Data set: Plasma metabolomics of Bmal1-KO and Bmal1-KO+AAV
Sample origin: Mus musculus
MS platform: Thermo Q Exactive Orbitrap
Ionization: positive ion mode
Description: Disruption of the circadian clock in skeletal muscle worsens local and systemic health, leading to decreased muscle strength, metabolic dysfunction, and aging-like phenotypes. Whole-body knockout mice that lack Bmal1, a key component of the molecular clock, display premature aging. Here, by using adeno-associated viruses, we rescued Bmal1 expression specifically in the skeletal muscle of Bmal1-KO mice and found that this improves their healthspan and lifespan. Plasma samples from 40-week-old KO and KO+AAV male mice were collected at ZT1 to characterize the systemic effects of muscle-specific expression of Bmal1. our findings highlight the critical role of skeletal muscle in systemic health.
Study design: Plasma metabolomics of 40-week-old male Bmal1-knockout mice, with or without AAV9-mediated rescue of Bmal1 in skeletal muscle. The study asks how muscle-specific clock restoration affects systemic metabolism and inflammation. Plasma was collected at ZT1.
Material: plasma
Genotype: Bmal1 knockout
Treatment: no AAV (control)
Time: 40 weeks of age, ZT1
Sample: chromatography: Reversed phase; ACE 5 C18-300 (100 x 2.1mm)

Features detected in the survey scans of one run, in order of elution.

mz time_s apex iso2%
176.972 502 1.4e5 -
211.144 502 2.5e5 -
316.102 502 2.6e5 -
321.057 502 2.3e5 -
192.065 503 3.1e5 22
172.096 503 1.5e5 -
279.134 504 1.1e5 -
83.536 504 1.1e5 -
122.547 505 8.5e5 -
234.131 505 3.1e5 -
240.159 505 2.1e5 -
170.117 506 2.4e5 -
188.128 506 1.3e5 -
132.102 506 7.9e5 -
156.102 506 6.1e5 -
196.094 506 3.1e5 -
86.097 506 2.3e5 -
530.787 507 1.2e5 -
354.193 508 7.5e5 -
202.144 508 1.3e5 -
146.036 508 1.1e5 -
431.736 508 3.2e5 -
216.063 508 2.4e5 -
91.054 508 1.9e5 -
76.040 508 1.5e5 -
334.139 509 3.3e5 -
206.085 509 2.1e5 -
109.065 510 4.3e5 -
501.261 510 1.1e5 -
83.086 511 2.3e5 -
301.211 511 1.1e5 -
236.055 511 3.5e5 -
218.044 511 1.4e5 -
208.094 511 1.4e5 -
122.547 512 3.2e5 -
81.521 512 2.3e5 -
497.133 512 1.3e5 -
204.123 512 4.3e5 -
226.143 512 3.2e5 -
266.138 512 2.2e5 -
